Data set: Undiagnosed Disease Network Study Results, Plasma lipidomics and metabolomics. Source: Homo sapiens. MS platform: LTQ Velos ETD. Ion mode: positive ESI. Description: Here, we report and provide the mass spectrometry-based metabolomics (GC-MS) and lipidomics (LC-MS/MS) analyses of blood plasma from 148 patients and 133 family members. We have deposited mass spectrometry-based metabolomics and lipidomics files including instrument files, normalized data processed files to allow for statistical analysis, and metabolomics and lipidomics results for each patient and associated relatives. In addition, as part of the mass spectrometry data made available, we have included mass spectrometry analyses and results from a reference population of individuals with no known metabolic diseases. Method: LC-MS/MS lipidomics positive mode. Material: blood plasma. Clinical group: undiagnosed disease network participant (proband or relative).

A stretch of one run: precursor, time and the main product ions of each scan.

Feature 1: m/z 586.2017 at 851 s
239.0755:100 237.0789:64 238.0795:40 240.0762:24 241.0717:15 313.0947:7 315.0928:4

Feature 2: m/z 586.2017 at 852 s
537.0649:100 239.0579:18 237.1036:11 238.1017:8 535.8282:7 241.0278:6 240.0876:5 373.0150:4

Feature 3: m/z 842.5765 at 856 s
824.4907:100 783.4144:97 754.3242:91 722.5474:70 723.4913:60 757.2136:53 806.3432:42 785.1733:41 628.2865:33 742.6315:26 614.6554:25 739.1649:23 657.3741:22 760.9622:22 471.2073:21 456.1641:13 804.2913:10 800.7360:9 564.4487:9 572.2975:9 353.2362:8 517.1104:8

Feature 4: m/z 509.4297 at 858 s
356.1982:100 154.0237:37 478.3187:31 491.3801:6 357.1655:5

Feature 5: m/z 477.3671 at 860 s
460.2898:100 459.4927:66 337.2127:48 445.4072:46 458.5568:24 417.4802:21 419.3147:17 441.3784:17 372.3391:14 165.0717:14 379.3632:14 178.0471:14 449.2720:13 301.3171:13 218.2705:12 355.7688:9 383.3158:9 407.4321:9 302.7600:8 421.1395:7 345.0850:7 162.9266:7

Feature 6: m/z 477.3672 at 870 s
460.3129:100 459.3824:61 337.1399:33 419.1968:24 391.9712:18 313.2869:13 356.2280:12 414.0149:11 461.1713:10 417.1870:10 445.2576:10 308.2630:10 468.0983:9 310.0714:9 435.0556:8 164.8311:8 197.0984:8 340.9893:7 436.1316:7 392.8266:7 443.2351:6 291.1118:6

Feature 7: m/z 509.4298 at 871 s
356.2821:100 478.3416:28 154.0294:26 491.4116:5

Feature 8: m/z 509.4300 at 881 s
356.1971:100 478.2874:30 154.0769:28

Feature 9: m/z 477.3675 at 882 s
460.4519:100 459.1741:47 337.1882:46 310.3842:35 419.2565:21 441.3662:19 392.9184:9 123.1180:9 390.3776:9 311.3829:7 361.9848:7 338.1488:6 357.1714:6 279.1585:6 356.3319:6 420.2040:5 378.2820:5 313.1995:5 109.1032:5 330.9419:5 369.1752:4 450.5080:4

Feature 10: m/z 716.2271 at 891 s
355.0694:100 237.0793:60 341.0175:57 281.0512:31 359.0279:24 285.0096:19 429.0874:16 299.0615:14 266.9990:13 223.0637:13 149.0448:9 225.0424:6 207.0324:6 371.1008:6 221.0840:5 532.4608:5 656.4533:4 147.0650:4

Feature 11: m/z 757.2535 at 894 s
698.4446:100 697.4791:92 739.5563:70 616.3865:56 614.3535:41 696.4363:39 184.0143:28 713.1469:24 386.4230:21 633.5137:19 634.4651:19 303.8378:19 505.3018:18 573.5927:16 631.0947:16 660.0655:16 500.9736:15 699.4371:14 439.5061:14 668.8954:13 283.2871:13 457.2622:12

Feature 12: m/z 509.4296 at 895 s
356.1932:100 478.2814:32 154.0968:26 357.2014:6 122.9330:4
